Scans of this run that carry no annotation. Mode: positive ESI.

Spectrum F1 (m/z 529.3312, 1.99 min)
# Faint, <10%
104.1059 / 327.2934 / 328.2047 / 329.2070 / 330.2138 / 445.1938 / 470.2694 / 489.2299 / 490.7868 / 499.7797 / 499.8080 / 512.4120
# Moderate, 10-50%
492.3465
# Intense, >50%
529.3285

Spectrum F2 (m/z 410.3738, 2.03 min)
# Faint, <10%
57.0869 / 132.1438 / 132.1596 / 133.0844 / 149.0229 / 251.1650 / 294.2101 / 309.2153 / 322.2420 / 369.2119 / 393.2829 / 393.3380
# Moderate, 10-50%
59.0618
# Intense, >50%
410.3713

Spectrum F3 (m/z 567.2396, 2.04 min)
# Faint, <10%
447.2769 / 507.2841 / 507.3341 / 509.3823 / 526.2379 / 531.4442 / 532.4175 / 532.4410 / 532.4569 / 549.4501 / 550.2914 / 550.4658
# Moderate, 10-50%
59.0630
# Intense, >50%
567.2402

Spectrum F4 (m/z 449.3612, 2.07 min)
# Faint, <10%
59.0619 / 279.2288 / 305.2468 / 329.2687 / 393.0909 / 395.3246 / 403.3415 / 413.3265 / 433.1662
# Moderate, 10-50%
389.1974 / 403.3611 / 413.3470 / 431.3552
# Intense, >50%
449.3586

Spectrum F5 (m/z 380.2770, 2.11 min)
# Faint, <10%
60.0839 / 204.0726 / 205.0805 / 232.0732 / 250.0875 / 320.2023 / 338.9784 / 363.3149
# Moderate, 10-50%
195.1252 / 233.0843 / 251.0890 / 363.2139 / 380.2747
# Intense, >50%
102.1287

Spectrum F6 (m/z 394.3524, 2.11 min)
# Faint, <10%
151.0974 / 177.1109
# Moderate, 10-50%
89.0606 / 133.0856
# Intense, >50%
195.1233 / 377.3280 / 394.3558

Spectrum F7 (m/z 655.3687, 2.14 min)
# Faint, <10%
301.1990 / 537.2628 / 595.1010 / 595.3369 / 595.3987 / 599.0840 / 599.1198 / 610.3873 / 611.3745 / 638.2922
# Moderate, 10-50%
301.1390 / 595.3018
# Intense, >50%
125.1079 / 655.3630

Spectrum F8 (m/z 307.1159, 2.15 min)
# Faint, <10%
109.0950 / 133.0832
# Moderate, 10-50%
95.0862 / 107.0686 / 133.0621 / 290.1795 / 290.2836
# Intense, >50%
307.1144

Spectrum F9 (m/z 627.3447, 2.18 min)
# Faint, <10%
59.0645 / 139.1212 / 293.2132 / 295.2350 / 349.2617 / 554.1891 / 556.4442 / 574.4515 / 592.4724 / 610.2451 / 610.2786 / 610.4735
# Moderate, 10-50%
97.0762
# Intense, >50%
627.3481

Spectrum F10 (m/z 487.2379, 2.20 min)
# Faint, <10%
133.0391 / 135.1170 / 149.0346 / 151.0520 / 197.0111 / 217.0978 / 341.2988 / 427.2126 / 431.1691 / 443.3266 / 485.6873
# Moderate, 10-50%
235.1093 / 281.0711
# Intense, >50%
487.2378

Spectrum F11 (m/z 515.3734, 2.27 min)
# Faint, <10%
291.1931 / 293.2095 / 411.1863 / 434.4098 / 452.4156 / 456.3365 / 462.4117 / 480.4259 / 498.4211 / 498.4363
# Moderate, 10-50%
247.1668 / 265.1789 / 273.1826
# Intense, >50%
515.3716

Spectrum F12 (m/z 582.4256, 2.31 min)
# Faint, <10%
506.3602
# Moderate, 10-50%
184.0724 / 582.4259
# Intense, >50%
524.3720

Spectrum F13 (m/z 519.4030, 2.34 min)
# Faint, <10%
239.1782 / 301.2144 / 347.2944 / 459.1825 / 460.2439 / 465.3746 / 475.3936 / 483.3602 / 483.3877 / 484.3802 / 501.4188 / 502.4039
# Moderate, 10-50%
501.3972
# Intense, >50%
519.4068

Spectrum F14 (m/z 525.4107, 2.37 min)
# Faint, <10%
86.0973 / 105.1102 / 124.9994 / 258.1106 / 342.3084 / 448.2937 / 523.7025
# Moderate, 10-50%
104.1070 / 185.0758
# Intense, >50%
184.0731 / 507.3668

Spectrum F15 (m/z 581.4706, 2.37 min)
# Faint, <10%
59.0631 / 301.1420 / 301.1527 / 303.1130 / 303.1466 / 369.3492 / 370.3505 / 370.3691 / 463.2106 / 521.2434 / 523.3787
# Moderate, 10-50%
302.1433 / 524.3707
# Intense, >50%
581.4774

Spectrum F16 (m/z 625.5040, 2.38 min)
# Faint, <10%
59.0611 / 104.1087 / 184.0745 / 343.2021 / 506.3668 / 565.3626 / 590.4965 / 608.4601
# Moderate, 10-50%
525.3740
# Intense, >50%
524.3727

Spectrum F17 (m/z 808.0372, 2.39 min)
# Moderate, 10-50%
487.2805 / 808.0381
# Intense, >50%
546.3556

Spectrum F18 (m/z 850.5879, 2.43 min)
# Faint, <10%
568.3359
# Moderate, 10-50%
465.2369 / 487.2805
# Intense, >50%
546.3541 / 850.5959

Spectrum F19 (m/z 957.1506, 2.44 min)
# Faint, <10%
104.1067 / 487.2868 / 547.3552 / 562.3304 / 563.3265 / 616.1812 / 617.1933 / 675.2395 / 816.5289 / 844.5772 / 901.4634
# Moderate, 10-50%
546.3557 / 816.0189
# Intense, >50%
957.1494

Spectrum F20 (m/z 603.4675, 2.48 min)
# Intense, >50%
321.2106 / 603.4679

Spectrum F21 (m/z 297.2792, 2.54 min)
# Faint, <10%
121.0285 / 122.0337 / 135.1170 / 205.0831 / 247.2419 / 265.2561
# Moderate, 10-50%
206.0894 / 256.2655 / 279.2343 / 280.1612 / 297.2805
# Intense, >50%
149.0230 / 150.0261

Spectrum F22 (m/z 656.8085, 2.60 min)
# Faint, <10%
525.1843 / 526.1825 / 527.1940 / 582.2476 / 638.3254
# Moderate, 10-50%
581.2446 / 583.2457 / 640.3170 / 654.3336 / 656.8079
# Intense, >50%
637.3068 / 639.3126

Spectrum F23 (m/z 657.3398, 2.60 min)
# Faint, <10%
527.1869 / 528.1898 / 581.2463 / 582.2504 / 583.2521 / 639.3134
# Moderate, 10-50%
584.2547 / 637.3016 / 638.3116 / 657.3362
# Intense, >50%
640.3181

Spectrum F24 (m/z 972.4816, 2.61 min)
# Faint, <10%
638.3092
# Moderate, 10-50%
581.2448 / 654.3352 / 972.4848
# Intense, >50%
637.3073

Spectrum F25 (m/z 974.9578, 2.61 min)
# Faint, <10%
638.3073 / 639.3091 / 660.2935 / 966.4485
# Moderate, 10-50%
581.2444 / 654.3369
# Intense, >50%
637.3065 / 659.2910 / 974.9627

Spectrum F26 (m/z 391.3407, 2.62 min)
# Faint, <10%
71.0868 / 195.1193 / 195.1293 / 309.2166
# Moderate, 10-50%
167.0340 / 279.1609
# Intense, >50%
149.0240

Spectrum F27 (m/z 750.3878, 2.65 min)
# Faint, <10%
337.0233 / 393.0970 / 437.4352 / 472.3582 / 581.2459 / 581.2823 / 660.3125 / 690.1998 / 690.4405 / 733.5601 / 748.0145
# Moderate, 10-50%
114.0925 / 637.3093
# Intense, >50%
750.3909

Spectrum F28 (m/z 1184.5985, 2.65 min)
# Faint, <10%
397.2027 / 654.3331
# Moderate, 10-50%
548.3010 / 637.3050
# Intense, >50%
531.2758 / 1184.6036

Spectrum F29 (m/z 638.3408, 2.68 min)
# Faint, <10%
337.0252 / 338.0299 / 393.0869 / 394.0905 / 470.1231 / 525.1812
# Moderate, 10-50%
526.1844 / 581.2435
# Intense, >50%
582.2492

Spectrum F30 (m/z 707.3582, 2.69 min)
# Faint, <10%
184.0762 / 429.2424 / 543.1649 / 553.2618 / 587.3571 / 637.3035 / 647.1935 / 647.2825 / 647.4900 / 654.3292 / 663.4216 / 671.4015
# Moderate, 10-50%
71.0620
# Intense, >50%
707.3610

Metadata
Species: Homo sapiens
Sample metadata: clinical group: diabetic; method: reversed-phase LC-MS positive mode QTOF; material: plasma; neuropathy: present
Dataset: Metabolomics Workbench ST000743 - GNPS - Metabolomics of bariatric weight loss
